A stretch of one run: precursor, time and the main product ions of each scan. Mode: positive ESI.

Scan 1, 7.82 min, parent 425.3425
121.101:100 133.101:65 95.086:64 175.148:54 81.070:53 201.164:50 295.242:49 109.101:47 107.086:45 85.065:42 135.117:42 147.117:38 159.117:36 123.117:35 187.148:34 173.133:33 161.133:33 149.132:32

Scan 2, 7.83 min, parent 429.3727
109.101:100 95.086:69 121.101:30 123.117:26 107.086:24 163.148:21 81.070:20 135.117:20 149.132:18 69.070:17 205.195:16 177.164:12 83.086:10 111.117:10 191.179:10 137.132:9 97.102:8 67.055:8

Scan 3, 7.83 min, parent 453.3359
453.336:100 121.102:100 95.086:83 109.102:80 203.180:61 107.086:59 119.086:53 133.102:49 63.934:35 81.071:34 135.117:33 123.117:31 161.133:31 147.117:31 93.070:27 69.071:21 177.164:21 263.165:19

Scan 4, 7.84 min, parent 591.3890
307.189:100 165.089:45 449.289:28 308.192:8

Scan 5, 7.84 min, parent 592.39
307.189:100 165.089:53 308.192:27 449.289:24 450.292:10 166.092:7

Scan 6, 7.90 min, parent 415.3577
109.102:100 95.086:91 123.117:61 121.102:52 149.133:41 163.148:38 135.117:36 107.086:32 81.071:28 69.071:20 177.164:19 191.180:18 137.133:17 205.195:16 93.070:12 83.086:11 111.117:11 67.055:9

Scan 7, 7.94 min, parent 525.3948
525.395:100 465.373:23 89.061:6 466.374:4 95.087:2 83.011:2 133.087:2 109.102:2 71.086:1 81.071:1

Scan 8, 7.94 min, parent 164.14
113.964:100 72.938:27 131.975:21 90.949:9 107.086:4

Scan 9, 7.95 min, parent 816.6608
60.045:100 280.265:37 298.275:23 95.086:11 81.071:11 102.056:9 85.029:7 67.055:7 262.254:6 109.102:6 250.254:6 69.071:5 121.102:5 83.086:5 72.045:5 93.071:4 281.268:4 107.086:4

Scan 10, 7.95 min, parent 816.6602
60.045:100 280.265:33 298.276:20 95.086:11 281.268:11 81.071:10 102.056:8 85.029:7 262.254:6 67.055:6 69.071:6 109.102:6 299.278:6 72.045:6 83.086:5 121.102:5 250.254:5

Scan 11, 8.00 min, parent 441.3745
95.086:100 81.071:85 109.102:83 121.102:65 107.086:60 163.149:52 135.117:48 123.117:41 133.102:39 147.117:36 161.133:35 149.133:35 119.086:33 189.165:32 175.149:28 159.117:28 269.227:27 201.164:25

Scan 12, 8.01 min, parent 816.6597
60.045:100 280.265:38 298.275:27 95.086:11 81.071:11 102.056:8 85.029:7 109.102:6 67.055:6 262.254:6 250.254:5 69.071:5 83.087:5 72.045:4 107.086:4

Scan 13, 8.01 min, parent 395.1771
98.097:100 311.118:53 182.155:18 312.122:5 81.071:4 57.071:4

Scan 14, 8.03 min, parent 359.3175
57.071:100 71.086:90 95.086:56 85.102:55 81.071:40 109.102:32 63.971:24 67.055:22 97.102:21 83.086:20 69.071:18 123.118:15 55.055:12 111.118:9 57.034:9 121.102:5

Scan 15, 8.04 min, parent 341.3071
57.071:100 71.087:76 85.102:47 95.087:37 57.035:27 81.071:26 83.087:19 69.071:18 109.102:17 67.055:15 97.102:13 341.308:9 55.055:8 123.118:7 89.061:6 111.118:5 103.076:4

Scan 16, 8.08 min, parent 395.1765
98.097:100 311.118:55 182.154:16 69.071:5 95.086:5 81.071:4 312.121:4

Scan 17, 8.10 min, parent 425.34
189.164:100 217.195:81 95.086:72 109.102:63 135.117:61 121.101:58 207.175:58 107.086:46 133.101:45 191.180:42 147.117:41 123.117:39 161.132:37 175.148:34 119.086:33 203.179:32 149.133:31 163.148:29

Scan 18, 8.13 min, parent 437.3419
437.342:100 217.123:12 95.086:10 109.102:8 199.112:8 149.096:8 419.331:7 161.096:7 81.070:6 89.060:5 69.071:4 135.117:4 123.117:4 121.102:4 107.086:3 163.148:3 57.071:3 133.101:3

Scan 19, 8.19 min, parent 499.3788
421.347:100 175.148:93 95.086:52 121.101:47 107.086:46 109.102:44 191.180:33 133.102:32 135.117:31 369.316:30 81.070:27 161.133:27 149.132:26 93.070:22 422.350:22 119.086:21 123.117:21 189.164:18

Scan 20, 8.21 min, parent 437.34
437.343:100 95.086:44 419.331:37 89.060:35 109.102:32 121.101:31 81.070:29 173.133:26 213.128:23 69.071:20 107.086:20 159.117:19 147.117:19 123.117:19 133.101:18 191.143:17 135.117:17 233.153:16

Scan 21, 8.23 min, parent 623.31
562.290:100 563.293:38 623.314:17 462.236:16 534.255:14 461.230:13 594.277:10 561.288:8 460.222:6 474.238:5

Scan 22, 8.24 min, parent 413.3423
95.086:100 109.101:88 123.117:65 81.070:53 107.086:48 121.101:46 135.117:42 69.070:41 149.132:36 137.132:34 83.086:27 133.101:27 147.117:25 163.148:24 93.070:24 97.101:24 161.132:22 119.086:17

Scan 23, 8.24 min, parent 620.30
561.285:100 461.233:14 533.251:12 593.272:9 460.224:8 459.217:7 473.233:5

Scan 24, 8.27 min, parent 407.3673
95.086:100 109.101:75 121.101:65 189.164:61 81.070:61 107.086:59 137.132:52 407.368:50 135.117:49 123.117:47 133.101:45 69.070:45 269.226:43 231.210:40 175.148:37 161.132:35 149.132:35 147.117:34

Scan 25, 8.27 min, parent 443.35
109.101:100 95.086:97 135.117:48 205.195:39 149.132:38 121.101:37 123.117:31 81.070:29 177.164:26 107.086:25 288.240:22 178.167:20 236.173:18 125.096:18 133.101:18 163.148:17 235.169:16 137.133:16

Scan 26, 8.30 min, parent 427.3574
109.101:100 95.086:84 121.101:59 107.086:50 123.117:34 135.117:30 203.179:29 69.070:27 163.148:27 81.070:27 149.132:26 133.101:23 161.132:22 119.086:21 137.132:21 147.117:20 111.117:18 175.148:17

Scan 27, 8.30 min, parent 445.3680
95.086:100 109.101:92 205.195:50 121.101:42 81.070:37 107.086:35 123.117:30 149.133:30 163.148:29 111.117:27 135.117:26 137.132:25 110.104:22 69.070:22 203.180:19 161.133:19 153.091:16 96.089:15

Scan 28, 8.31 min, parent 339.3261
57.071:100 69.071:85 71.086:78 83.086:73 97.102:56 81.070:55 95.086:53 85.102:44 121.101:40 135.117:34 55.055:31 109.102:31 93.070:28 107.086:28 67.055:27 149.133:27 97.065:20 111.117:17

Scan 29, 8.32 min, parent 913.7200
468.353:100 467.350:80 469.357:25

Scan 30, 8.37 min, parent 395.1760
98.097:100 311.117:52 182.154:17 312.120:5 109.101:4 81.071:4

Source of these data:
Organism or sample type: Euphorbiaceae
MS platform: Q-Exactive Plus
Preparation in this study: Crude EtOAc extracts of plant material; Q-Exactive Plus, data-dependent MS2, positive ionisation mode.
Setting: New Caledonia
Extract: ethyl acetate
Method: Q-Exactive Plus, ddMS2, positive mode
Material: plant crude extract
Title: New Caledonian Euphorbiaceae part1
Accession: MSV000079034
